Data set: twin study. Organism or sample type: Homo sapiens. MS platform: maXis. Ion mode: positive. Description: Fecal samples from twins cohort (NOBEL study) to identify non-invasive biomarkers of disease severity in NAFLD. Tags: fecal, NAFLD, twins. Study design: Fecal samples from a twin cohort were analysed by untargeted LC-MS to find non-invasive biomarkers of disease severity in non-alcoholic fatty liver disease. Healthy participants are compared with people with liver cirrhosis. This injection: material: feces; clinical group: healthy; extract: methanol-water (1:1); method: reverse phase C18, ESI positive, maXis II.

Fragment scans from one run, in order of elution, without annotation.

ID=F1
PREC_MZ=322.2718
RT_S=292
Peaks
322.2716,999
301.0726,107
142.9673,91
126.0480,84
133.9750,81
74.9298,74
215.0589,65
106.0407,61
143.0130,58
163.0757,58

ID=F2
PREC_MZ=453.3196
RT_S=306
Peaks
453.3177,999
194.0786,55
325.1172,50
171.0800,48
305.2234,48
81.0665,45
93.0697,45
313.2640,45
95.0865,41
229.1952,41

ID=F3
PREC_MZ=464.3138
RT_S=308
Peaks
464.3172,999
292.2999,588
310.3114,311
446.3046,242
293.3048,103
447.3038,97
390.2780,93
173.0208,77
165.0916,73
139.1147,62

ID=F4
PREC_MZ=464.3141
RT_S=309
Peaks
292.3005,999
464.3190,862
446.2982,340
310.3080,272
390.2726,173
98.9830,146
95.0834,122
312.3162,108
391.2784,99
81.0670,92

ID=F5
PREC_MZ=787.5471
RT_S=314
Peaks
393.2405,999
313.2734,851
155.0081,338
98.9836,242
314.2776,205
394.2388,200
451.2719,103
433.2577,80
239.2355,78
173.0211,74

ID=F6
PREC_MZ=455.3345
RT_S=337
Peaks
455.3304,999
377.7279,107
85.0294,104
83.0569,95
199.1451,92
217.1947,86
205.0209,83
373.2000,83
453.3035,78
81.0692,69

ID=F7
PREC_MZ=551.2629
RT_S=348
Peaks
551.2635,999
407.2240,177
435.2165,130
495.2651,126
393.2039,120
405.2115,102
536.2472,97
377.1835,81
419.1756,72
451.2399,69

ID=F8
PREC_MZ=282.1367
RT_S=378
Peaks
252.1263,999
207.0912,467
215.1086,364
222.1179,338
241.1224,292
243.1186,280
259.1322,249
229.1224,229
264.1349,186
206.0820,183

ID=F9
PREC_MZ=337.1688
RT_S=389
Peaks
337.1655,999
189.0077,679
203.0284,428
335.1568,359
174.9905,352
225.0402,349
140.9866,295
160.9753,212
181.0464,208
185.0059,205

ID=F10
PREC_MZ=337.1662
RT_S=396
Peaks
267.0917,999
337.1645,846
335.1564,301
269.1095,296
211.0264,264
197.0502,259
335.1888,254
140.9862,213
265.0710,213
295.1203,213

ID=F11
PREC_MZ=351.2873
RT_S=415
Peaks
351.2898,999
349.2679,351
349.2295,111
149.1347,94
123.0852,83
151.1084,80
265.2428,71
294.2198,71
209.0801,68
169.0486,63

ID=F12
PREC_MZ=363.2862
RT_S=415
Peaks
363.2821,999
127.0747,122
157.0875,122
347.0297,114
315.1577,90
361.2341,53
